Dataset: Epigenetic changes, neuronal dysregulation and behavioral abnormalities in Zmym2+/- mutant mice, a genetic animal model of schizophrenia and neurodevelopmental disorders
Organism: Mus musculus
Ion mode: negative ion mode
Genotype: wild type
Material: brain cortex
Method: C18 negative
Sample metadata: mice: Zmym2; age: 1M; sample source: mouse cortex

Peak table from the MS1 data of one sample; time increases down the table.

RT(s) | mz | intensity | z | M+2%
1001 | 90.009 | 7.8e5 | - | -
1001 | 130.041 | 7.7e5 | - | -
1001 | 83.025 | 7.5e5 | - | -
1001 | 172.062 | 6.8e5 | - | -
1001 | 116.025 | 5.3e5 | - | -
1001 | 213.089 | 4.9e5 | - | -
1001 | 120.057 | 4.7e5 | - | -
1001 | 118.041 | 4.0e5 | - | -
1001 | 186.078 | 3.5e5 | - | -
1001 | 132.057 | 3.4e5 | - | -
1001 | 117.020 | 3.3e5 | - | -
1001 | 133.052 | 5.8e5 | - | -
1001 | 150.013 | 4.5e5 | - | -
1002 | 107.036 | 1.7e6 | - | -
1002 | 132.900 | 2.2e6 | - | -
1002 | 337.205 | 3.9e5 | - | -
1002 | 367.357 | 3.7e5 | - | -
1002 | 122.976 | 1.7e6 | - | -
1002 | 137.892 | 1.7e6 | 1 | -
1002 | 149.984 | 3.4e5 | - | -
1002 | 134.900 | 3.4e5 | - | -
1003 | 149.988 | 1.1e6 | - | -
1004 | 107.036 | 9.2e5 | - | -
1005 | 132.900 | 1.9e6 | - | -
1008 | 149.989 | 7.8e5 | - | -
1008 | 150.013 | 4.2e5 | - | -
1008 | 117.929 | 1.8e6 | - | -
1009 | 132.900 | 2.4e6 | - | -
1009 | 107.036 | 2.3e6 | - | -
1009 | 150.991 | 1.7e6 | - | -
1009 | 122.976 | 1.4e6 | - | -
1009 | 145.052 | 8.8e5 | - | -
1009 | 150.004 | 4.8e5 | - | -
1009 | 130.041 | 4.0e5 | - | -
1009 | 133.052 | 3.6e5 | - | -
1009 | 157.052 | 3.4e5 | - | -
1009 | 149.988 | 1.1e6 | - | -
1009 | 94.981 | 4.6e5 | - | -
1010 | 117.929 | 1.5e6 | - | -
1010 | 213.078 | 3.3e5 | - | -
1012 | 212.075 | 2.9e6 | 1 | -
1012 | 107.036 | 2.3e6 | - | -
1012 | 137.892 | 1.2e6 | - | -
1012 | 131.036 | 1.2e6 | - | -
1012 | 149.988 | 1.0e6 | - | -
1012 | 145.052 | 7.4e5 | - | -
1012 | 83.025 | 6.5e5 | - | -
1012 | 107.044 | 5.1e5 | - | -
1012 | 133.052 | 4.8e5 | - | -
1012 | 90.009 | 4.7e5 | - | -
1012 | 130.041 | 4.0e5 | - | -
1012 | 157.052 | 3.4e5 | - | -
1012 | 92.025 | 3.3e5 | - | -
1013 | 132.900 | 1.7e6 | - | -
1013 | 138.970 | 1.3e6 | - | -
1014 | 146.011 | 1.8e6 | - | -
1014 | 107.036 | 1.8e6 | - | -
1014 | 83.025 | 9.2e5 | - | -
1014 | 131.036 | 8.1e5 | - | -
1014 | 145.052 | 5.3e5 | - | -
1014 | 133.052 | 4.3e5 | - | -
1014 | 149.975 | 3.7e5 | - | -
1014 | 157.052 | 4.9e5 | - | -
1014 | 117.929 | 1.8e6 | - | -
1014 | 122.976 | 1.4e6 | 1 | -
1016 | 107.036 | 6.7e5 | - | -
1017 | 149.988 | 9.8e5 | - | -
1017 | 131.036 | 6.6e5 | - | -
1017 | 145.052 | 4.3e5 | - | -
1017 | 94.981 | 4.2e5 | - | -
1019 | 135.894 | 2.8e6 | 1 | -
1019 | 150.991 | 1.7e6 | - | -
1019 | 146.011 | 1.6e6 | - | -
1019 | 117.929 | 1.4e6 | - | -
1019 | 122.976 | 1.3e6 | - | -
1019 | 110.007 | 1.1e6 | - | -
1019 | 149.989 | 1.1e6 | - | -
1019 | 149.988 | 1.0e6 | - | -
1019 | 107.036 | 9.2e5 | - | -
1019 | 196.976 | 4.5e5 | - | -
1020 | 107.036 | 2.2e6 | 1 | 6
1020 | 131.036 | 1.3e6 | - | -
1020 | 107.036 | 5.8e5 | 1 | 21
1020 | 150.991 | 1.3e6 | - | -
1020 | 145.052 | 1.0e6 | - | -
1020 | 110.007 | 1.0e6 | - | -
1020 | 83.025 | 6.7e5 | - | -
1020 | 133.052 | 5.7e5 | - | -
1020 | 90.009 | 5.2e5 | - | -
1020 | 92.025 | 3.5e5 | - | -
1021 | 130.041 | 7.6e5 | - | -
1021 | 157.052 | 6.1e5 | - | -
1021 | 172.062 | 4.5e5 | - | -
1021 | 213.089 | 3.9e5 | - | -
1021 | 171.067 | 3.7e5 | - | -
1023 | 213.078 | 3.3e5 | - | -
1024 | 107.036 | 2.2e6 | - | -
1024 | 131.036 | 1.3e6 | 1 | -
1024 | 145.052 | 1.1e6 | - | -
1024 | 83.025 | 7.4e5 | - | -
